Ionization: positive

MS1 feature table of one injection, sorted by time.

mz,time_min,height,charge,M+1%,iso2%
169.979,7.21,3.3e1,-,-,-
111.984,7.25,4.5e1,-,-,-
159.966,7.36,3.9e1,-,-,-
154.988,7.49,5.2e1,-,-,-
169.980,7.51,3.6e1,-,-,-
182.987,7.62,3.6e1,-,-,-
102.014,7.63,5.0e1,-,-,-
143.040,7.63,3.3e1,-,-,-
186.957,7.64,1.1e2,-,-,-
182.974,7.71,4.3e1,-,-,-
154.987,7.81,5.8e1,-,-,-
182.973,7.83,3.9e1,-,-,-
482.209,7.84,5.3e1,-,-,-
141.959,7.89,7.8e1,1,12,-
518.092,7.91,3.5e1,-,-,-
317.045,7.97,6.7e1,1,19,-
483.216,7.97,3.8e1,-,-,-
518.093,7.98,8.6e1,-,-,-
335.054,7.98,6.7e1,-,-,-
482.209,8.01,1.2e2,-,-,-
169.979,8.03,4.4e1,-,-,-
130.008,8.07,8.5e1,-,-,-
182.976,8.07,3.4e1,-,-,-
111.983,8.08,4.6e1,-,-,-
128.952,8.08,9.4e1,-,-,-
154.990,8.16,5.9e1,-,-,-
228.195,8.22,6.6e1,-,-,-
482.208,8.24,5.9e1,-,-,-
182.972,8.30,5.2e1,-,-,-
171.992,8.33,3.8e1,-,-,-
141.958,8.35,7.9e1,-,-,-
102.019,8.39,4.9e1,-,-,-
154.990,8.45,5.1e1,-,-,-
387.170,8.46,3.4e1,-,-,-
154.986,8.51,5.4e1,-,-,-
169.978,8.57,4.2e1,-,-,-
102.014,8.57,3.7e1,-,-,-
182.973,8.59,5.0e1,-,-,-
111.986,8.62,3.8e1,-,-,-
115.965,8.66,3.3e1,-,-,-
111.983,8.68,4.5e1,-,-,-
141.960,8.74,8.6e1,-,-,-
154.988,8.74,5.7e1,-,-,-
182.975,8.74,5.3e1,-,-,-
102.014,8.74,4.1e1,-,-,-
130.007,8.78,7.1e1,-,-,-
159.965,8.80,4.0e1,1,15,-
102.012,8.85,4.1e1,-,-,-
675.246,8.90,3.4e1,-,-,-
488.255,8.92,4.4e1,-,-,-
432.227,8.93,1.4e2,1,30,-
466.210,8.93,1.2e2,-,-,-
121.065,8.94,1.4e2,1,13,-
486.089,8.94,1.0e2,-,-,-
425.130,8.94,9.8e1,-,-,-
409.154,8.94,8.3e1,1,27,-
369.165,8.94,7.4e1,-,-,-
487.089,8.94,5.7e1,-,-,-
281.100,8.95,7.2e1,-,-,-
475.236,8.96,5.7e1,-,-,-
433.233,8.97,3.7e1,-,-,-
156.970,8.98,3.4e1,-,-,-
281.100,9.01,6.0e1,-,-,-
111.984,9.02,3.6e1,-,-,-
154.990,9.03,6.3e1,-,-,-
487.091,9.04,3.5e1,-,-,-
141.959,9.12,6.9e1,-,-,-
486.084,9.16,4.2e1,-,-,-
267.121,9.18,7.0e1,-,-,-
141.960,9.18,8.2e1,-,-,-
159.965,9.25,3.3e1,-,-,-
404.195,9.26,7.9e1,-,-,-
404.200,9.30,9.4e1,-,-,-
242.283,9.31,5.2e1,-,-,-
102.013,9.31,4.5e1,-,-,-
111.983,9.31,3.8e1,-,-,-
486.086,9.32,3.5e1,-,-,-
154.988,9.36,4.8e1,-,-,-
169.979,9.49,3.3e1,-,-,-
186.957,9.51,1.1e2,-,-,-
154.992,9.52,4.5e1,-,-,-
387.171,9.54,3.9e1,1,21,-
186.958,9.59,1.1e2,-,-,-
111.981,9.61,4.1e1,-,-,-
182.980,9.62,4.3e1,-,-,-
139.988,9.63,3.9e1,-,-,-
186.957,9.64,1.1e2,-,-,-
171.990,9.64,3.4e1,-,-,-
154.988,9.66,5.1e1,-,-,-
139.985,9.77,3.3e1,-,-,-
325.232,9.80,9.7e1,-,-,-
469.267,9.82,5.1e1,-,-,-
233.189,9.82,3.4e1,-,-,-
540.180,9.83,3.4e1,1,53,-
469.263,9.86,4.9e1,-,-,-
154.987,9.90,5.4e1,-,-,-
182.978,9.96,4.8e1,-,-,-
182.974,10.01,5.4e1,-,-,-
128.954,10.02,7.5e1,-,-,-
184.982,10.03,4.1e1,-,-,-
337.229,10.04,3.4e1,-,-,-
102.013,10.05,3.7e1,-,-,-
346.288,10.05,1.1e2,-,-,-
154.989,10.05,5.2e1,-,-,-
135.117,10.06,4.4e1,-,-,-
191.178,10.11,5.4e1,-,-,-
390.313,10.14,5.8e1,-,-,-
111.984,10.14,4.1e1,-,-,-
139.988,10.16,3.8e1,-,-,-
376.301,10.16,3.7e1,-,-,-
182.970,10.22,4.4e1,-,-,-
149.952,10.30,3.5e1,-,-,-
325.225,10.34,4.1e1,-,-,-
111.984,10.37,3.8e1,-,-,-
325.231,10.41,4.3e1,-,-,-
182.973,10.42,4.7e1,-,-,-
154.984,10.43,4.5e1,-,-,-
139.987,10.44,3.7e1,-,-,-
102.014,10.46,3.8e1,-,-,-
110.018,10.47,7.1e1,-,-,-
115.965,10.48,3.4e1,-,-,-
184.982,10.53,3.5e1,-,-,-
141.960,10.56,7.4e1,-,-,-
154.993,10.57,3.4e1,-,-,-
390.313,10.61,3.5e1,-,-,-
143.960,10.65,3.3e1,-,-,-
154.990,10.66,5.0e1,-,-,-
154.985,10.70,4.2e1,-,-,-
182.975,10.71,4.3e1,-,-,-
141.959,10.75,6.2e1,-,-,-
184.983,10.77,4.3e1,-,-,-
102.014,10.78,4.3e1,-,-,-
141.961,10.84,7.6e1,-,-,-
154.985,10.87,4.7e1,-,-,-
354.279,10.89,3.3e1,-,-,-
182.983,10.96,3.4e1,-,-,-
111.520,10.98,3.6e1,-,-,-
141.959,10.98,7.1e1,-,-,-
128.950,10.99,4.6e1,-,-,-
186.957,11.04,8.8e1,-,-,-
186.956,11.13,7.8e1,-,-,-
130.008,11.14,7.6e1,-,-,-
186.958,11.17,8.1e1,-,-,-
184.985,11.20,4.6e1,-,-,-
182.982,11.20,3.4e1,-,-,-
154.989,11.26,4.6e1,-,-,-
184.984,11.33,4.7e1,-,-,-
130.967,11.38,4.8e1,-,-,-
154.991,11.41,3.7e1,-,-,-
184.986,11.44,4.4e1,-,-,-
128.953,11.48,4.7e1,-,-,-
128.950,11.51,4.0e1,-,-,-
186.958,11.55,7.1e1,-,-,-
143.960,11.55,3.3e1,-,-,-
335.272,11.59,3.9e1,-,-,-
149.954,11.59,3.5e1,-,-,-
101.068,11.60,3.8e1,-,-,-
115.965,11.66,3.8e1,-,-,-
184.984,11.73,6.2e1,-,-,-
182.969,11.73,4.1e1,-,-,-
139.988,11.75,6.0e1,-,-,-
101.070,11.79,3.8e1,-,-,-
186.959,11.80,6.2e1,-,-,-
379.292,11.83,4.4e1,-,-,-
440.348,11.86,1.1e2,-,-,-
396.325,11.86,7.5e1,-,-,-
616.440,11.86,4.8e1,-,-,-
485.376,11.86,4.4e1,-,-,-
154.987,11.86,4.1e1,-,-,-
441.347,11.88,3.5e1,-,-,-
141.959,11.89,6.6e1,-,-,-
186.960,11.90,7.2e1,-,-,-
182.969,11.91,5.8e1,-,-,-
366.316,11.92,5.5e1,-,-,-
529.405,11.92,3.6e1,-,-,-
423.317,11.93,4.2e1,-,-,-
542.411,11.94,4.2e1,-,-,-
401.277,11.95,3.4e1,-,-,-
616.447,11.96,4.4e1,-,-,-
440.342,11.97,9.4e1,-,-,-
154.982,11.97,4.4e1,-,-,-
111.521,11.98,4.3e1,-,-,-
485.371,11.99,4.1e1,-,-,-
380.314,12.01,3.7e1,-,-,-
130.967,12.02,3.8e1,-,-,-
143.960,12.07,3.4e1,-,-,-
335.271,12.08,7.2e1,-,-,-
379.297,12.08,5.5e1,-,-,-
440.342,12.10,1.1e2,1,31,-
542.404,12.11,5.4e1,-,-,-
423.324,12.11,3.4e1,-,-,-
184.986,12.12,5.3e1,-,-,-
380.322,12.12,3.8e1,-,-,-
184.983,12.14,6.8e1,-,-,-
572.425,12.16,7.4e1,-,-,-
498.385,12.16,6.0e1,-,-,-
616.445,12.16,4.9e1,-,-,-
366.313,12.17,6.4e1,-,-,-
573.422,12.19,3.3e1,-,-,-
485.368,12.19,4.9e1,-,-,-
